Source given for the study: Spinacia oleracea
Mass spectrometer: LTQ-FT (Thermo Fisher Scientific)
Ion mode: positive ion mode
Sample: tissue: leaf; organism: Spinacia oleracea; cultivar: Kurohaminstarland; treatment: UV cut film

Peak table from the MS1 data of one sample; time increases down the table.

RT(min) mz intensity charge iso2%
22.35 522.344 2.1e4 - -
22.35 160.441 1.9e4 - -
22.35 502.594 1.7e4 - -
22.35 460.708 1.6e4 - -
22.35 672.252 1.3e4 - -
22.35 347.222 1.1e4 - -
22.35 631.225 1.1e4 - -
22.35 222.647 1.1e4 - -
22.35 610.213 1.0e4 - -
22.35 381.036 1.0e4 - -
22.38 614.291 2.6e4 - -
22.38 691.076 2.5e4 - -
22.38 789.798 2.0e4 - -
22.38 394.906 1.8e4 - -
22.38 519.245 1.7e4 - -
22.38 425.283 1.5e4 - -
22.38 460.722 1.5e4 - -
22.38 368.579 1.3e4 - -
22.38 475.218 8.8e3 - -
22.41 552.863 2.2e4 - -
22.41 921.429 1.3e4 - -
22.41 345.542 8.1e3 - -
22.45 236.184 2.2e4 - -
22.45 771.272 2.2e4 1 -
22.45 919.253 1.8e4 - -
22.45 461.290 1.3e4 - -
22.45 368.573 9.0e3 - -
22.48 691.045 2.2e4 - -
22.48 460.700 1.3e4 - -
22.48 502.580 1.2e4 - -
22.51 839.337 1.8e4 1 -
22.51 887.392 1.2e4 1 -
22.51 801.211 9.2e3 - -
22.51 1121.545 8.0e3 - -
22.58 460.704 1.2e4 - -
22.58 425.263 1.2e4 - -
22.58 1009.284 1.1e4 - -
22.61 681.386 1.6e4 1 -
22.61 1069.343 1.5e4 - -
22.64 1017.233 1.4e4 - -
22.64 691.081 1.3e4 - -
22.64 1382.087 1.3e4 - -
22.64 425.271 1.1e4 - -
22.64 1299.553 9.2e3 2 -
22.64 368.571 8.9e3 - -
22.68 489.647 3.0e4 - -
22.68 691.064 2.3e4 - -
22.68 614.278 2.3e4 - -
22.68 552.853 1.7e4 - -
22.68 552.865 1.4e4 - -
22.68 502.597 1.2e4 - -
22.68 1001.259 1.1e4 - -
22.68 308.001 1.1e4 - -
22.68 249.206 1.1e4 - -
22.68 425.276 1.0e4 - -
22.68 266.233 9.4e3 - -
22.71 236.184 2.1e4 - -
22.71 552.842 1.9e4 - -
22.71 612.210 1.1e4 - -
22.75 827.409 3.0e4 1 -
22.75 451.164 3.0e4 - -
22.75 691.051 2.1e4 - -
22.75 309.998 1.1e4 - -
22.78 394.893 1.2e4 - -
22.78 491.301 9.4e3 - -
22.81 609.364 1.5e4 - -
22.81 812.418 1.4e4 - -
22.81 551.353 1.3e4 2 -
22.81 695.365 1.3e4 - -
22.81 932.321 1.1e4 - -
22.81 502.585 9.2e3 - -
22.81 614.237 9.2e3 - -
22.81 973.468 8.2e3 - -
22.81 425.246 8.1e3 - -
22.84 789.803 1.2e4 - -
22.88 1215.403 1.6e4 1 -
22.88 429.176 1.2e4 - -
22.88 641.173 9.9e3 - -
22.88 309.998 8.3e3 - -
22.90 473.202 1.3e4 - -
22.90 1046.514 1.1e4 2 -
22.93 724.283 2.7e4 - -
22.93 615.216 1.7e4 - -
22.93 1081.478 1.5e4 - -
22.93 502.581 1.4e4 - -
22.93 469.354 1.3e4 - -
22.93 935.954 8.7e3 2 -
22.96 614.259 1.9e4 - -
22.96 1123.682 1.8e4 1 -
22.96 789.746 1.6e4 - -
22.96 1139.657 1.2e4 - -
22.96 460.693 1.2e4 - -
22.96 522.249 8.7e3 - -
22.99 965.259 3.0e4 1 -
22.99 540.947 2.7e4 - -
22.99 492.245 2.4e4 - -
22.99 695.293 9.0e3 - -
23.02 699.179 2.7e4 - -
23.05 552.827 1.9e4 - -
23.05 787.412 1.1e4 1 -
